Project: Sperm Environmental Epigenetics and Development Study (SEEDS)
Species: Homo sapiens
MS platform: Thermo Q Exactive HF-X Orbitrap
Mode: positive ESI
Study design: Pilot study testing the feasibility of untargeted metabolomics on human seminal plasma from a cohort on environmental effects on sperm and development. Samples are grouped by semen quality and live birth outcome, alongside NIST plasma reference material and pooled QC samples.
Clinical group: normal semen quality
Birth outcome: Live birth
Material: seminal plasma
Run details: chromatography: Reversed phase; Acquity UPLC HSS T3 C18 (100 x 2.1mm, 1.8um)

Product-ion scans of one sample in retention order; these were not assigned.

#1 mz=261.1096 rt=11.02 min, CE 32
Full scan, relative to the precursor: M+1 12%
idx	Product m/z	height
1	84.9595	6
2	135.0131	12
3	148.8355	6
4	214.9593	7
5	261.1093	999

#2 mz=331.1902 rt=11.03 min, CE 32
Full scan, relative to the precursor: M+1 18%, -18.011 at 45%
idx	Product m/z	height
1	81.0699	74
2	129.0703	84
3	131.0857	80
4	143.0856	83
5	155.0858	79
6	157.1015	98
7	159.0806	198
8	171.0813	96
9	173.0961	77
10	185.0963	82
11	187.1121	90
12	199.1110	75
13	217.1215	69
14	219.1146	68
15	229.1222	82
16	237.1263	143
17	255.1376	85
18	259.1483	67
19	277.1602	82
20	295.1685	203
21	299.2046	149
22	313.1791	999

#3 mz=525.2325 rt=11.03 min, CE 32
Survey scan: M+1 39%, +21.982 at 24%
idx	Product m/z	height
1	339.1928	423
2	357.2068	999
3	507.2232	893

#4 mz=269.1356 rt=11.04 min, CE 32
idx	Product m/z	height
1	80.9486	89
2	84.9600	254
3	173.0480	143
4	193.0567	128
5	222.8991	139
6	237.0776	133
7	237.1643	999
8	255.0856	176
9	269.1393	536

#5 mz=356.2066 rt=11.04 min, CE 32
idx	Product m/z	height
1	58.0656	999
2	86.0959	787
3	123.1158	557
4	156.1385	371
5	165.0923	486
6	196.8656	373
7	267.1239	479
8	312.1841	651

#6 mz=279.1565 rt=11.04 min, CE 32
idx	Product m/z	height
1	72.9373	24
2	84.9596	57
3	96.9510	16
4	123.0420	57
5	143.8829	19
6	149.0232	177
7	163.0727	65
8	190.8713	27
9	203.1046	32
10	208.8828	50
11	214.9188	21
12	218.8683	20
13	221.1143	177
14	232.9265	59
15	233.0688	45
16	251.0815	25
17	261.1477	70
18	265.0246	24
19	279.1575	999

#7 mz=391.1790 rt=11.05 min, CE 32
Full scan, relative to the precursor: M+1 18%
idx	Product m/z	height
1	57.0700	41
2	71.0852	51
3	72.9367	42
4	128.9651	32
5	148.9988	44
6	149.0237	507
7	167.0346	60
8	227.0486	37
9	249.0792	64
10	267.0906	176
11	315.1272	97
12	333.1379	80
13	353.1195	45
14	355.1508	132
15	371.8005	34
16	373.1608	999

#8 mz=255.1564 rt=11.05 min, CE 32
idx	Product m/z	height
1	80.9480	239
2	84.9598	999
3	123.0404	286
4	139.0731	852
5	141.0691	216
6	181.0838	214
7	185.0979	208
8	195.0013	226
9	196.9204	516
10	198.9273	324
11	214.9302	234
12	223.0624	422
13	225.0427	391
14	226.9235	240
15	227.0230	491
16	237.1751	171
17	240.9398	947
18	241.0370	814
19	241.9562	252

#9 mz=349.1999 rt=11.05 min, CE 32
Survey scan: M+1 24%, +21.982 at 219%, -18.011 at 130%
idx	Product m/z	height
1	54.9398	6
2	77.8896	7
3	216.7866	7
4	287.1977	13
5	295.1679	9
6	299.2041	9
7	313.1781	17
8	331.1882	120
9	349.1970	999

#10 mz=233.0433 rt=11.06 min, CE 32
idx	Product m/z	height
1	56.9652	60
2	84.9596	220
3	99.0806	80
4	100.9913	103
5	102.9708	33
6	115.0061	31
7	119.0853	33
8	127.0070	30
9	155.0381	275
10	156.9917	34
11	171.0060	61
12	173.0142	36
13	173.0487	858
14	175.0006	55
15	183.0335	60
16	187.0008	81
17	189.0171	120
18	191.0593	155
19	201.0455	999
20	205.0105	170
21	219.0204	382
22	219.0643	49

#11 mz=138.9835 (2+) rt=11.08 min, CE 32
idx	Product m/z	height
1	53.4318	999
2	74.1740	882
3	188.4399	897

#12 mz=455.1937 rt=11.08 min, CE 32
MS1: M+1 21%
idx	Product m/z	height
1	80.9485	440
2	279.1942	633
3	365.1620	999
4	393.1586	493
5	437.1876	952

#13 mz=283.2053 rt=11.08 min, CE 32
idx	Product m/z	height
1	84.9598	176
2	95.0860	107
3	113.0976	62
4	131.0929	58
5	143.0861	57
6	157.1014	66
7	171.1166	83
8	181.1018	84
9	183.1167	190
10	185.1325	196
11	209.1318	130
12	241.1602	54
13	265.1929	140
14	269.8896	93
15	283.2091	999

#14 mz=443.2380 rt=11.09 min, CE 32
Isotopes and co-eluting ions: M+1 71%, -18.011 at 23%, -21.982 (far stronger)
idx	Product m/z	height
1	193.8795	42
2	211.7561	48
3	253.9434	49
4	381.2088	63
5	397.2003	333
6	425.1942	999
7	443.2326	979

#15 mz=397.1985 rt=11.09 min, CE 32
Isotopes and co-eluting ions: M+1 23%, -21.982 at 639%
idx	Product m/z	height
1	51.9359	153
2	303.1240	298
3	312.1321	314
4	312.2074	304
5	321.1469	176
6	365.1574	548
7	379.1857	999
8	383.1619	275

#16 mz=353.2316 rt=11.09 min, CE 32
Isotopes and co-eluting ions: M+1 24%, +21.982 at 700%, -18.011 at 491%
idx	Product m/z	height
1	65.0343	441
2	84.0804	443
3	283.1292	999
4	299.1999	670
5	317.2110	941
6	335.2218	778

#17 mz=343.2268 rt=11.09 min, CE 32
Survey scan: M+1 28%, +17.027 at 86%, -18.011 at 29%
idx	Product m/z	height
1	131.0864	314
2	206.8129	361
3	294.9604	342
4	297.8788	856
5	315.8871	945
6	325.2147	999

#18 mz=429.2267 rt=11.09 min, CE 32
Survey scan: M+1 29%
idx	Product m/z	height
1	164.8312	236
2	253.1935	999
3	280.9151	266
4	411.1513	344

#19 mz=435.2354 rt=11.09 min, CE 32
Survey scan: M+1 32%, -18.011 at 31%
idx	Product m/z	height
1	57.0252	354
2	373.1645	916
3	389.1628	378
4	417.1944	999

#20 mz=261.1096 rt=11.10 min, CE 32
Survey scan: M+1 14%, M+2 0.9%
idx	Product m/z	height
1	135.0126	8
2	139.0729	7
3	201.0450	6
4	261.1095	999

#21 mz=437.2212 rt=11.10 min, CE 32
idx	Product m/z	height
1	80.9687	233
2	160.1138	229
3	160.1706	212
4	162.0941	202
5	355.1861	325
6	369.7905	232
7	373.1678	777
8	375.1811	950
9	391.1782	602
10	401.1957	226
11	419.2105	999

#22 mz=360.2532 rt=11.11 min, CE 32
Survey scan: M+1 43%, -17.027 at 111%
idx	Product m/z	height
1	163.0990	50
2	176.1074	82
3	177.1147	157
4	190.1229	133
5	233.1763	148
6	271.1917	57
7	360.2561	999

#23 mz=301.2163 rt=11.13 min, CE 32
idx	Product m/z	height
1	105.0697	48
2	107.0862	44
3	117.0696	50
4	131.0865	118
5	145.1023	104
6	161.1306	46
7	171.1174	53
8	173.0497	97
9	173.1342	46
10	175.0447	111
11	185.1339	60
12	193.0564	115
13	269.0377	57
14	272.8588	59
15	273.8604	49
16	283.2065	63
17	287.8593	72
18	301.2132	999

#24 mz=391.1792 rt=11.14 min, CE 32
idx	Product m/z	height
1	71.0858	89
2	146.1524	60
3	149.0237	999
4	167.0348	180
5	237.0479	54
6	303.1595	150
7	313.8161	55
8	345.1740	57
9	373.1666	599

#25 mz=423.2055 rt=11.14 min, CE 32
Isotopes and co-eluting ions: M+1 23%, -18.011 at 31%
idx	Product m/z	height
1	75.7528	214
2	251.5819	260
3	373.1700	999
4	391.1783	879

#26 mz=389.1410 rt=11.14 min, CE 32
idx	Product m/z	height
1	302.7975	208
2	357.2003	345
3	371.1507	999

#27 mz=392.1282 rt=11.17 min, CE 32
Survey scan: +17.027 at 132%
idx	Product m/z	height
1	55.9347	978
2	71.9297	266
3	72.9372	488
4	90.9483	310
5	137.9756	176
6	144.9582	249
7	149.0236	815
8	165.9722	359
9	182.9728	226
10	190.9795	462
11	204.9963	367
12	206.0033	789
13	208.9911	161
14	220.0200	181
15	223.0064	755
16	224.0132	999
17	262.0673	703
18	290.0984	379
19	294.0963	682
20	316.1132	469
21	360.1136	315
22	378.1263	194

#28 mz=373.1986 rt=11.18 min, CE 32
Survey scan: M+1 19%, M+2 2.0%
idx	Product m/z	height
1	355.1875	59
2	373.1986	999

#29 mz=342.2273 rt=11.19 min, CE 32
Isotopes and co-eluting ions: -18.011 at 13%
idx	Product m/z	height
1	54.8729	453
2	243.1765	619
3	271.1707	999

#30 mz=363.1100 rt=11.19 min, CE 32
idx	Product m/z	height
1	56.9649	215
2	85.0646	222
3	127.0061	106
4	140.9860	109
5	156.9803	144
6	174.9901	968
7	203.0740	130
8	211.0271	134
9	221.0857	503
10	237.1186	158
11	239.0946	490
12	247.0995	338
13	263.0566	119
14	265.1120	999
15	283.1223	370
16	301.1750	180
17	313.1794	259
18	319.1582	433
19	331.1824	187
20	337.1665	139
21	345.1374	599
22	349.1616	164

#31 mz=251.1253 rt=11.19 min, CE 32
idx	Product m/z	height
1	80.9473	136
2	84.9594	207
3	98.9846	139
4	116.9838	150
5	161.0117	254
6	173.0107	370
7	174.9899	124
8	187.0276	157
9	188.9679	607
10	206.9795	999
11	218.9796	457
12	227.9550	131
13	236.9907	532

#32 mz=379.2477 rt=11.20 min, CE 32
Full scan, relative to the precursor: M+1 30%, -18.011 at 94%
idx	Product m/z	height
1	52.4394	999

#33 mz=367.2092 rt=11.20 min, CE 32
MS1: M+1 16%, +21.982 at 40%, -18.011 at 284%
idx	Product m/z	height
1	56.9324	33
2	80.9484	34
3	258.8141	29
4	276.1230	29
5	349.1877	102
6	367.2069	999

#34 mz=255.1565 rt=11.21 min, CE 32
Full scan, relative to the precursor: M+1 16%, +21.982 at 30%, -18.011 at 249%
idx	Product m/z	height
1	80.9482	182
2	84.9597	528
3	127.0369	999
4	139.0736	277
5	196.9188	155
6	196.9560	102
7	211.0275	118
8	213.0097	88
9	223.0657	100
10	225.0445	191
11	227.0227	95
12	237.1671	80
13	240.9395	391
14	241.0383	237
15	241.9514	90
16	243.0214	87

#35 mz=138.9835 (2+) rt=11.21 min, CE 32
idx	Product m/z	height
1	63.9869	916
2	85.6330	999

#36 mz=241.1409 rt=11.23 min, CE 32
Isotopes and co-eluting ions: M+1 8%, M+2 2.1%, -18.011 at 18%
idx	Product m/z	height
1	57.0702	30
2	84.9598	52
3	99.0806	43
4	105.0334	76
5	183.9125	382
6	201.9227	124
7	203.9374	50
8	208.9857	34
9	209.1145	999
10	227.0269	74
11	227.9380	95
12	229.0039	96
13	229.9159	33
14	241.1415	928

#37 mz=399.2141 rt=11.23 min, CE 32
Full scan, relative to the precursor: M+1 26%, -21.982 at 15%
idx	Product m/z	height
1	381.2071	17
2	399.2142	999

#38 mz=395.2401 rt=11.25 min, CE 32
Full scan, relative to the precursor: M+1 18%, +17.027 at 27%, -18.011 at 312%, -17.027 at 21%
idx	Product m/z	height
1	55.9349	71
2	72.9372	95
3	166.9794	80
4	178.9808	60
5	192.9966	50
6	227.0522	42
7	241.0674	45
8	267.0869	44
9	292.1108	56
10	293.1167	187
11	301.1261	85
12	303.1021	90
13	321.1979	50
14	327.1019	57
15	331.1754	116
16	343.1010	70
17	345.1154	737
18	346.1268	42
19	349.1895	143
20	363.1245	999
21	377.1389	67
22	381.1351	284

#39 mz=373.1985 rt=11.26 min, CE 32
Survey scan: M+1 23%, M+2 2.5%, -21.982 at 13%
idx	Product m/z	height
1	355.1879	67
2	373.1987	999

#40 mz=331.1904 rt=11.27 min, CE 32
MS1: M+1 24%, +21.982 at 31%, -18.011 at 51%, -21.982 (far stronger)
idx	Product m/z	height
1	117.0699	86
2	129.0709	85
3	143.0854	78
4	157.1018	114
5	159.0804	179
6	161.0956	81
7	167.0849	73
8	169.1012	85
9	171.0818	102
10	173.0956	101
11	185.0952	83
12	187.1118	97
13	199.1122	102
14	217.1237	79
15	219.1163	91
16	229.1219	111
17	237.1275	142
18	271.1691	97
19	277.1561	86
20	295.1657	240
21	313.1794	999
22	331.1927	786

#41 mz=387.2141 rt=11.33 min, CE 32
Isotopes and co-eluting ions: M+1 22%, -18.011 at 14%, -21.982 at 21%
idx	Product m/z	height
1	285.1437	52
2	355.1888	320
3	369.1406	47
4	387.2172	999

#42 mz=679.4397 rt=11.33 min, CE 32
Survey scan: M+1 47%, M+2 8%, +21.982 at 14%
idx	Product m/z	height
1	103.9522	259
2	200.2419	271
3	351.2167	999
4	399.9910	257
5	437.6924	257
6	589.8508	271

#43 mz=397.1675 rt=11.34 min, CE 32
idx	Product m/z	height
1	130.0901	90
2	148.8688	91
3	186.1646	76
4	277.1503	84
5	303.1167	207
6	307.1763	108
7	321.1335	125
8	323.2227	167
9	329.1384	217
10	347.1367	614
11	351.2052	148
12	365.1583	999
13	379.2515	164
14	383.1718	692

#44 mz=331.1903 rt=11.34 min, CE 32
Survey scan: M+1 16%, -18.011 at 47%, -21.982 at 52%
idx	Product m/z	height
1	117.0702	78
2	129.0694	75
3	143.0862	69
4	155.0852	79
5	157.1023	95
6	159.0806	179
7	171.0800	106
8	173.0976	87
9	185.0973	88
10	187.1116	72
11	195.1181	88
12	199.1123	111
13	215.1069	87
14	219.1176	80
15	229.1226	102
16	237.1279	158
17	255.1407	90
18	259.1439	76
19	271.1700	97
20	277.1599	125
21	295.1685	276
22	313.1803	999

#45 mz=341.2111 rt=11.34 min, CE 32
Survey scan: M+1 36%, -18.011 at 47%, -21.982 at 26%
idx	Product m/z	height
1	79.0548	144
2	81.0700	191
3	91.0548	142
4	93.0701	206
5	95.0855	144
6	105.0702	179
7	107.0857	140
8	117.0699	225
9	131.0865	187
10	133.0656	122
11	135.0804	270
12	143.0852	140
13	145.0650	149
14	145.1006	138
15	159.0819	119
16	169.1028	120
17	171.0822	115
18	173.0976	119
19	213.1283	226
20	305.1886	175
21	323.2001	601
22	341.2137	999

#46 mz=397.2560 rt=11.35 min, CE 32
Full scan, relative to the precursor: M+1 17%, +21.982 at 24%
idx	Product m/z	height
1	53.9892	6
2	56.9654	21
3	105.0017	6
4	205.0935	9
5	223.1005	13
6	259.1405	17
7	267.1407	7
8	275.1344	10
9	277.1501	24
10	285.1556	13
11	303.1224	87
12	311.1335	15
13	321.1369	66
14	323.2207	17
15	329.1404	33
16	335.1586	9
17	347.1499	53
18	365.1625	120
19	379.2555	12
20	383.1737	152
21	383.2776	10
22	397.2603	999

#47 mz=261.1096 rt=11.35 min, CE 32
idx	Product m/z	height
1	67.9349	399
2	84.9601	964
3	115.0093	387
4	131.0873	455
5	133.1035	339
6	135.0144	999
7	153.0244	498
8	158.9961	447
9	169.9268	744
10	173.0520	352
11	200.0227	365
12	201.0443	812
13	214.9610	694
14	229.0758	583
15	247.0498	707

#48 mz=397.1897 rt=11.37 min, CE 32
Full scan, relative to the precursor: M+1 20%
idx	Product m/z	height
1	56.9651	142
2	205.0889	41
3	223.1008	81
4	249.1173	36
5	257.1218	36
6	259.1377	87
7	267.1428	39
8	275.1326	63
9	277.1471	156
10	285.1605	78
11	293.1299	32
12	303.1217	589
13	311.1330	77
14	321.1359	422
15	329.1422	213
16	335.1540	49
17	347.1529	232
18	365.1635	617
19	383.1740	999

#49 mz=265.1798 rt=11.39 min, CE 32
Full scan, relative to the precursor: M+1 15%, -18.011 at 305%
idx	Product m/z	height
1	57.0701	209
2	67.0542	294
3	81.0696	219
4	91.0543	382
5	93.0698	298
6	95.0852	241
7	105.0701	492
8	107.0849	227
9	117.0696	268
10	119.0854	269
11	121.1015	279
12	131.0856	569
13	133.1019	219
14	145.1017	392
15	187.1487	676
16	201.1624	530
17	205.1571	476
18	219.1740	627
19	220.9946	318
20	229.1596	424
21	237.9086	251
22	247.1696	999

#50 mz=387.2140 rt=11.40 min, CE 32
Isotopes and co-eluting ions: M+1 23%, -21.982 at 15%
idx	Product m/z	height
1	285.1467	181
2	355.1879	999
3	355.2916	30
4	369.1394	93

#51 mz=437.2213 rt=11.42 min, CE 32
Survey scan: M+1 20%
idx	Product m/z	height
1	71.0849	27
2	99.0804	26
3	251.0936	29
4	264.1971	27
5	269.1056	24
6	276.1937	40
7	277.0681	19
8	277.2025	22
9	290.2125	25
10	295.1216	63
11	313.1332	24
12	331.1943	37
13	349.2023	37
14	357.1788	48
15	375.1803	92
16	383.1864	40
17	390.3017	196
18	391.3047	179
19	401.1964	140
20	418.2919	39
21	419.2091	342
22	437.2217	999

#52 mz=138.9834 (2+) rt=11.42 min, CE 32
idx	Product m/z	height
1	142.1453	999

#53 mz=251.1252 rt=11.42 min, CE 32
idx	Product m/z	height
1	84.9596	231
2	98.9845	232
3	109.1011	173
4	149.0622	211
5	161.0123	491
6	173.0112	572
7	173.0452	203
8	188.9701	637
9	191.0209	136
10	192.9630	137
11	205.1233	151
12	206.9805	999
13	218.9804	455
14	219.0563	190
15	233.1185	163
16	236.9925	644

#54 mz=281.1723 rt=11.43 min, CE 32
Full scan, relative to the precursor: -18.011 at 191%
idx	Product m/z	height
1	54.9104	413
2	80.9480	503
3	84.9594	999
4	202.8956	498
5	208.8816	672
6	211.1106	488
7	226.8932	594
8	248.9097	637
9	248.9668	713
10	249.1476	837
11	267.0726	482

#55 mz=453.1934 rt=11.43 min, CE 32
idx	Product m/z	height
1	72.9367	472
2	137.0458	989
3	148.8347	325
4	208.8846	392
5	411.8803	420
6	417.1689	370
7	435.1852	999

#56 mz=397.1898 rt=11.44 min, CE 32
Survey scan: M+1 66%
idx	Product m/z	height
1	159.1267	381
2	303.1251	633
3	329.1440	433
4	365.1638	689
5	383.1747	999

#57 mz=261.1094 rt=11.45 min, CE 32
idx	Product m/z	height
1	84.9378	266
2	84.9602	472
3	119.0881	197
4	135.0135	863
5	145.1003	228
6	153.0237	387
7	169.9255	247
8	186.9284	420
9	187.1465	218
10	197.0961	326
11	201.0462	570
12	201.1629	235
13	203.9400	247
14	214.9609	440
15	215.1085	548
16	219.0181	282
17	220.8942	187
18	225.0909	474
19	232.9714	335
20	243.1029	999

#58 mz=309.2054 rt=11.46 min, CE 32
idx	Product m/z	height
1	55.9346	70
2	72.9372	200
3	84.9380	95
4	167.0907	70
5	190.8735	280
6	191.8784	96
7	206.8702	175
8	208.8845	544
9	218.8679	219
10	220.8867	109
11	236.8775	159
12	252.8805	78
13	262.8901	378
14	263.0764	82
15	295.1050	138
16	309.2018	999

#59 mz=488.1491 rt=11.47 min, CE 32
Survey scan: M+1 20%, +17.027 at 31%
idx	Product m/z	height
1	55.9348	303
2	72.9373	166
3	142.0773	116
4	170.1084	76
5	180.0946	92
6	218.9754	110
7	257.0273	162
8	300.0399	113
9	338.0974	233
10	340.0769	101
11	342.0928	123
12	354.0868	108
13	356.1045	448
14	382.1254	452
15	384.1370	146
16	399.0888	111
17	410.1215	414
18	412.1355	503
19	414.0906	97
20	428.1259	117
21	438.1095	468
22	456.1278	999

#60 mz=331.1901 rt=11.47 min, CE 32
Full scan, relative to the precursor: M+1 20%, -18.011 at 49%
idx	Product m/z	height
1	117.0695	87
2	155.0862	84
3	157.1012	70
4	159.0810	187
5	171.0811	116
6	173.0967	88
7	185.0974	93
8	187.1133	86
9	195.1178	90
10	203.1094	140
11	211.1120	72
12	215.1071	113
13	217.1225	100
14	229.1228	96
15	237.1276	124
16	253.1584	107
17	271.1693	69
18	277.1605	84
19	285.1798	81
20	295.1702	222
21	313.1796	981
22	331.1876	999

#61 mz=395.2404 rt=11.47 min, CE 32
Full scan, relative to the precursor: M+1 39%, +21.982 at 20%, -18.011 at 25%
idx	Product m/z	height
1	66.0339	8
2	303.1924	17
3	377.2404	61
4	395.2444	999

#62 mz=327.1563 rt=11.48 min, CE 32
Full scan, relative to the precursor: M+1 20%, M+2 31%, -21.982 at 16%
idx	Product m/z	height
1	98.9837	96
2	139.0724	28
3	159.0409	62
4	258.0853	214
5	288.7884	28
6	291.1921	30
7	327.1540	999

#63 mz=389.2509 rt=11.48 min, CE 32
idx	Product m/z	height
1	113.9563	33
2	342.7381	34
3	357.2006	107
4	371.1526	182
5	389.2474	999
